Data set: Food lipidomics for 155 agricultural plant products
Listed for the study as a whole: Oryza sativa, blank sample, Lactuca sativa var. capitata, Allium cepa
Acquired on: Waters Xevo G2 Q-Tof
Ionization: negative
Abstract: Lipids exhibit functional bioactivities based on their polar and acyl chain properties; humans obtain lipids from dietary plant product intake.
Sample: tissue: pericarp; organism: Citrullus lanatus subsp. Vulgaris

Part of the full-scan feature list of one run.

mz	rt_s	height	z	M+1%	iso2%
821.562	261	2.9e2	-	-	-
854.520	262	3.4e2	-	-	-
142.885	262	2.7e2	-	-	-
142.881	262	3.4e2	-	-	-
969.528	262	2.1e2	1	37	-
846.570	263	4.9e2	1	44	-
814.562	263	3.6e2	-	-	-
690.507	263	2.2e2	-	-	-
838.495	263	2.9e2	-	-	-
896.565	263	2.3e2	1	69	-
843.591	264	3.3e2	-	-	-
1583.121	264	2.1e2	-	-	-
837.575	265	2.9e2	-	-	-
766.546	265	2.1e2	-	-	-
855.581	266	2.7e2	-	-	-
1001.632	266	2.7e2	-	-	-
839.562	266	2.0e2	-	-	-
136.054	266	1.8e2	-	-	-
821.560	267	3.4e2	-	-	-
796.547	267	3.1e2	-	-	-
121.043	267	2.5e2	-	-	-
779.553	267	5.6e2	-	-	-
123.054	267	1.7e2	-	-	-
1006.633	268	6.1e2	-	-	-
976.530	268	3.0e2	-	-	-
1317.911	269	6.2e2	1	116	-
1020.518	269	6.0e2	1	89	-
1024.525	269	3.9e2	-	-	-
981.505	269	2.7e2	-	-	-
1007.517	270	4.5e2	-	-	-
1046.533	270	3.5e2	-	-	-
195.810	271	5.7e2	-	-	-
812.530	271	3.6e2	-	-	-
982.525	271	2.4e2	-	-	-
800.538	272	6.0e2	-	-	-
1030.539	272	5.0e2	-	-	-
1028.535	272	3.1e2	-	-	-
739.522	273	5.1e2	-	-	-
794.549	273	3.1e2	-	-	-
107.026	273	3.0e2	-	-	-
761.580	274	3.7e2	-	-	-
199.808	274	3.0e2	-	-	-
922.647	275	5.7e2	-	-	-
878.548	275	5.4e2	-	-	-
867.590	275	4.6e2	-	-	-
822.549	275	3.3e2	-	-	-
898.599	275	3.2e2	-	-	-
940.421	275	2.8e2	-	-	-
792.588	275	2.1e2	-	-	-
1011.546	275	2.2e2	-	-	-
1523.111	276	3.1e2	-	-	-
299.202	276	2.7e2	-	-	-
1525.107	276	1.9e2	-	-	-
485.279	276	1.7e2	-	-	-
689.509	276	5.3e2	-	-	-
775.553	276	3.8e2	-	-	-
879.504	276	3.4e2	-	-	-
869.611	277	3.3e2	-	-	-
889.560	277	2.7e2	-	-	-
848.596	278	4.3e2	-	-	-
940.514	278	3.8e2	-	-	-
411.387	278	3.1e2	-	-	-
574.499	278	2.0e2	-	-	-
849.586	278	3.4e2	-	-	-
182.836	279	2.7e2	-	-	-
106.040	279	2.6e2	-	-	-
1017.659	279	3.2e2	-	-	-
898.574	280	3.5e2	-	-	-
883.566	280	3.4e2	-	-	-
944.560	280	2.4e2	-	-	-
888.547	280	2.3e2	-	-	-
123.055	280	1.8e2	-	-	-
794.545	280	3.6e2	-	-	-
945.570	280	2.5e2	-	-	-
770.581	280	2.2e2	-	-	-
717.541	281	2.6e2	-	-	-
571.499	281	5.0e2	-	-	-
898.593	281	4.1e2	-	-	-
695.495	281	3.0e2	-	-	-
137.039	281	2.6e2	-	-	-
669.457	281	2.2e2	-	-	-
805.583	282	6.2e2	-	-	-
819.574	282	4.6e2	-	-	-
829.588	282	3.8e2	-	-	-
954.537	282	2.2e2	-	-	-
716.534	282	5.9e2	-	-	-
816.585	282	3.6e2	-	-	-
924.647	282	2.8e2	-	-	-
823.569	282	2.4e2	-	-	-
791.537	283	6.4e2	1	57	-
197.811	283	6.0e2	-	-	-
195.810	283	5.1e2	-	-	-
573.492	283	3.4e2	-	-	-
142.882	283	3.4e2	-	-	-
882.557	283	5.3e2	-	-	-
815.562	283	5.3e2	-	-	-
696.507	283	2.9e2	-	-	-
857.601	283	1.9e2	-	-	-
1008.651	283	4.7e2	-	-	-
924.659	283	3.8e2	-	-	-
123.059	283	2.4e2	-	-	-
860.576	283	2.0e2	-	-	-
672.475	283	1.8e2	-	-	-
299.211	284	2.5e2	-	-	-
875.515	284	1.8e2	-	-	-
671.461	284	5.4e2	-	-	-
320.717	284	2.2e2	-	-	-
833.613	284	1.9e2	-	-	-
859.576	284	2.6e2	-	-	-
824.556	285	2.4e2	-	-	-
898.554	285	3.0e2	-	-	-
1561.213	285	2.0e2	-	-	-
895.570	285	1.7e2	-	-	-
195.810	287	5.0e2	-	-	-
839.581	287	2.6e2	-	-	-
874.516	287	2.4e2	-	-	-
430.627	287	1.8e2	-	-	-
197.803	287	5.9e2	-	-	-
990.535	287	2.4e2	-	-	-
833.554	287	1.7e2	-	-	-
144.883	288	3.3e2	-	-	-
221.842	288	3.1e2	-	-	-
816.570	288	3.0e2	-	-	-
219.850	288	2.4e2	-	-	-
107.025	288	1.7e2	-	-	-
769.561	288	4.1e2	-	-	-
858.602	288	2.3e2	-	-	-
944.601	288	2.0e2	-	-	-
1592.263	288	1.8e2	-	-	-
832.586	288	6.1e2	-	-	-
199.806	288	5.2e2	-	-	-
134.035	288	2.9e2	-	-	-
299.205	288	2.9e2	-	-	-
322.715	288	2.6e2	-	-	-
880.554	288	2.3e2	-	-	-
106.042	289	3.5e2	-	-	-
898.667	289	4.2e2	-	-	-
101.935	289	3.3e2	-	-	-
929.623	289	2.4e2	1	64	-
1009.546	289	3.8e2	1	81	-
495.485	289	3.4e2	-	-	-
918.615	289	2.3e2	-	-	-
142.882	289	2.1e2	-	-	-
909.568	289	2.0e2	-	-	-
941.560	289	4.2e2	-	-	-
994.490	289	3.2e2	-	-	-
137.034	289	1.8e2	-	-	-
123.056	289	1.7e2	-	-	-
195.812	290	6.2e2	-	-	-
856.612	290	6.1e2	-	-	-
879.551	290	3.6e2	-	-	-
1002.507	290	2.3e2	-	-	-
133.040	290	2.0e2	-	-	-
899.648	290	4.7e2	-	-	-
865.616	290	3.0e2	-	-	-
866.598	290	2.8e2	-	-	-
932.575	290	2.7e2	-	-	-
769.567	291	4.0e2	-	-	-
322.722	291	2.4e2	-	-	-
997.502	291	2.6e2	-	-	-
107.026	291	2.0e2	-	-	-
320.716	291	1.8e2	-	-	-
219.842	291	3.3e2	-	-	-
854.619	291	2.6e2	-	-	-
843.588	291	1.9e2	-	-	-
221.844	292	3.4e2	-	-	-
322.712	292	2.8e2	-	-	-
803.563	292	4.8e2	-	-	-
914.613	292	3.4e2	-	-	-
806.594	292	3.4e2	1	50	-
148.051	292	2.6e2	-	-	-
130.039	292	1.9e2	-	-	-
954.511	292	4.8e2	-	-	-
1017.688	292	3.0e2	-	-	-
821.549	292	2.6e2	-	-	-
1017.664	293	4.9e2	-	-	-
816.584	293	4.3e2	-	-	-
159.979	293	2.4e2	-	-	-
121.042	293	2.2e2	-	-	-
199.800	293	2.1e2	-	-	-
858.601	293	2.2e2	-	-	-
871.538	293	1.8e2	-	-	-
136.051	293	1.7e2	-	-	-
1555.248	294	2.5e2	-	-	-
856.608	294	6.4e2	-	-	-
874.588	294	5.4e2	1	88	-
822.566	294	2.9e2	-	-	-
432.626	294	1.9e2	-	-	-
862.578	295	3.2e2	-	-	-
877.550	295	2.4e2	-	-	-
322.720	296	3.0e2	-	-	-
107.023	296	2.3e2	-	-	-
815.565	296	2.2e2	-	-	-
124.049	296	2.2e2	-	-	-
998.538	296	1.8e2	-	-	-
789.611	297	4.2e2	-	-	-
697.491	297	2.0e2	-	-	-
820.568	297	4.1e2	-	-	-
806.593	297	2.7e2	-	-	-
101.934	297	2.1e2	-	-	-
221.842	297	2.1e2	-	-	-
695.458	297	1.8e2	-	-	-
947.541	297	1.7e2	-	-	-
822.581	297	5.9e2	-	-	-
819.548	297	2.7e2	-	-	-
981.500	297	1.8e2	-	-	-
886.579	297	3.8e2	-	-	-
122.036	297	2.0e2	-	-	-
195.812	298	5.4e2	-	-	-
849.600	298	3.9e2	-	-	-
857.610	298	2.7e2	-	-	-
106.042	298	2.6e2	-	-	-
908.552	298	2.2e2	-	-	-
812.540	298	2.0e2	-	-	-
848.578	298	1.8e2	-	-	-
824.566	298	4.3e2	-	-	-
299.201	298	3.6e2	-	-	-
816.579	298	3.0e2	-	-	-
107.026	298	1.8e2	-	-	-
742.541	298	1.6e2	-	-	-
381.370	298	5.0e2	-	-	-
829.577	298	3.9e2	-	-	-
935.531	298	2.2e2	-	-	-
831.596	298	4.0e2	-	-	-
123.058	298	2.2e2	-	-	-
134.035	298	1.9e2	-	-	-
823.582	299	3.8e2	-	-	-
847.572	299	4.0e2	-	-	-
886.655	299	3.2e2	-	-	-
790.626	299	2.8e2	1	36	-
895.583	299	1.9e2	-	-	-
219.850	299	3.3e2	-	-	-
914.530	299	3.2e2	-	-	-
800.546	299	3.0e2	-	-	-
199.809	299	2.7e2	-	-	-
852.637	299	2.1e2	-	-	-
806.599	299	1.9e2	-	-	-
862.671	299	4.0e2	-	-	-
885.574	299	2.3e2	-	-	-
774.599	299	2.0e2	-	-	-
134.042	299	1.9e2	-	-	-
859.619	300	4.2e2	1	64	-
997.511	300	3.6e2	-	-	-
137.010	300	3.0e2	-	-	-
121.040	300	2.8e2	-	-	-
182.838	300	1.9e2	-	-	-
127.051	300	1.8e2	-	-	-
952.507	300	3.3e2	-	-	-
845.603	300	3.0e2	-	-	-
953.540	300	2.7e2	-	-	-
669.461	300	2.1e2	-	-	-
806.586	301	3.3e2	-	-	-
997.529	301	2.4e2	-	-	-
820.628	301	1.7e2	-	-	-
823.566	301	3.8e2	-	-	-
199.805	301	3.7e2	-	-	-
969.531	301	2.4e2	-	-	-
849.603	302	6.4e2	-	-	-
844.591	302	5.5e2	-	-	-
800.534	302	4.5e2	-	-	-
546.429	302	4.3e2	-	-	-
817.568	302	2.4e2	-	-	-
219.849	302	4.5e2	-	-	-
803.571	302	3.4e2	-	-	-
782.569	302	3.2e2	-	-	-
814.551	302	3.2e2	-	-	-
942.655	302	3.0e2	-	-	-
912.688	302	2.1e2	-	-	-
261.894	302	2.0e2	-	-	-
755.552	302	1.7e2	-	-	-
913.678	302	4.5e2	-	-	-
771.578	303	4.8e2	-	-	-
1008.504	303	4.5e2	-	-	-
804.582	303	4.5e2	-	-	-
299.200	303	3.2e2	-	-	-
856.616	303	2.8e2	-	-	-
320.710	303	2.2e2	-	-	-
918.649	303	1.8e2	-	-	-
997.534	303	2.8e2	-	-	-
107.026	303	1.8e2	-	-	-
834.623	303	1.7e2	-	-	-
137.007	303	1.6e2	-	-	-
822.585	304	4.0e2	-	-	-
776.614	304	2.4e2	-	-	-
1043.688	304	3.3e2	1	67	-
952.491	304	2.4e2	-	-	-
322.720	304	2.1e2	-	-	-
134.034	304	2.4e2	-	-	-
769.569	304	2.0e2	-	-	-
914.682	304	1.8e2	-	-	-
144.882	305	4.0e2	-	-	-
856.603	305	3.1e2	-	-	-
849.592	305	3.1e2	-	-	-
800.551	305	3.5e2	-	-	-
884.558	305	1.6e2	-	-	-
844.605	305	5.1e2	-	-	-
988.632	305	4.8e2	-	-	-
859.626	305	1.9e2	-	-	-
951.520	305	3.3e2	-	-	-
322.715	306	3.8e2	-	-	-
850.581	306	3.1e2	-	-	-
845.586	306	2.4e2	-	-	-
168.990	306	2.0e2	-	-	-
814.557	307	4.3e2	-	-	-
997.534	307	1.9e2	-	-	-
944.511	307	4.2e2	-	-	-
971.533	307	4.0e2	-	-	-
888.673	307	3.0e2	-	-	-
819.585	307	3.6e2	-	-	-
695.472	307	1.8e2	-	-	-
144.880	307	2.8e2	-	-	-
318.723	307	2.5e2	-	-	-
299.202	308	4.2e2	-	-	-
831.617	308	3.1e2	-	-	-
107.028	308	2.3e2	-	-	-
199.805	308	4.0e2	-	-	-
951.511	308	3.1e2	1	83	-
182.833	308	1.8e2	-	-	-
962.510	308	3.1e2	-	-	-
940.541	308	2.2e2	-	-	-
881.560	308	2.7e2	-	-	-
669.443	308	2.1e2	-	-	-
121.040	309	1.8e2	-	-	-
160.845	309	3.8e2	-	-	-
849.607	309	3.4e2	-	-	-
850.591	309	2.4e2	-	-	-
927.580	309	2.3e2	-	-	-
803.562	309	2.2e2	-	-	-
847.616	309	2.1e2	-	-	-
814.560	309	2.3e2	-	-	-
771.569	309	1.8e2	-	-	-
599.528	309	5.6e2	-	-	-
671.462	309	4.2e2	-	-	-
876.616	309	1.9e2	-	-	-
845.659	309	1.9e2	-	-	-
945.523	309	1.8e2	-	-	-
142.882	310	3.8e2	-	-	-
875.673	310	2.2e2	-	-	-
833.632	310	2.0e2	-	-	-
877.618	310	6.3e2	1	69	-
826.571	310	3.0e2	-	-	-
243.903	310	2.7e2	-	-	-
324.714	310	2.4e2	-	-	-
257.824	310	1.7e2	-	-	-
864.584	310	4.2e2	-	-	-
848.604	310	3.7e2	-	-	-
723.534	310	3.6e2	-	-	-
724.542	310	3.0e2	-	-	-
910.587	310	1.9e2	-	-	-
828.578	311	2.0e2	-	-	-
860.616	311	1.8e2	-	-	-
690.560	311	3.8e2	-	-	-
970.530	311	3.6e2	-	-	-
894.623	311	2.3e2	-	-	-
833.602	311	2.1e2	-	-	-
847.588	311	2.0e2	-	-	-
101.932	311	2.3e2	-	-	-
832.597	312	5.5e2	-	-	-
760.618	312	3.5e2	-	-	-
846.613	312	3.3e2	-	-	-
856.643	312	4.8e2	-	-	-
844.598	312	3.5e2	-	-	-
781.578	312	2.9e2	-	-	-
900.585	312	2.2e2	-	-	-
688.564	312	5.1e2	-	-	-
812.558	312	4.0e2	-	-	-
944.512	312	3.5e2	-	-	-
870.624	312	3.0e2	-	-	-
259.823	312	2.2e2	-	-	-
199.807	312	5.6e2	-	-	-
840.582	312	4.3e2	-	-	-
716.581	312	4.2e2	1	39	-
689.570	312	3.7e2	-	-	-
828.576	312	2.6e2	-	-	-
134.034	312	1.8e2	-	-	-
219.846	313	5.5e2	-	-	-
1013.569	313	3.5e2	-	-	-
1075.715	313	5.6e2	-	-	-
1029.561	313	3.2e2	-	-	-
322.714	313	2.4e2	-	-	-
109.038	314	6.4e2	-	-	-
939.829	314	6.4e2	-	-	-
981.541	314	6.3e2	-	-	-
1083.429	314	4.7e2	-	-	-
1030.562	314	4.5e2	-	-	-
320.715	314	4.4e2	-	-	-
1023.550	314	3.7e2	-	-	-
1015.547	314	3.6e2	-	-	-
299.200	314	2.5e2	-	-	-
969.533	314	2.4e2	-	-	-
1037.461	314	1.9e2	-	-	-
1087.465	314	1.8e2	-	-	-
989.490	315	6.5e2	-	-	-
255.824	315	6.1e2	-	-	-
1055.550	315	5.8e2	-	-	-
1081.409	315	5.4e2	-	-	-
1014.566	315	5.3e2	-	-	-
962.554	315	4.4e2	1	73	-
1071.388	315	4.2e2	-	-	-
995.543	315	4.1e2	-	-	-
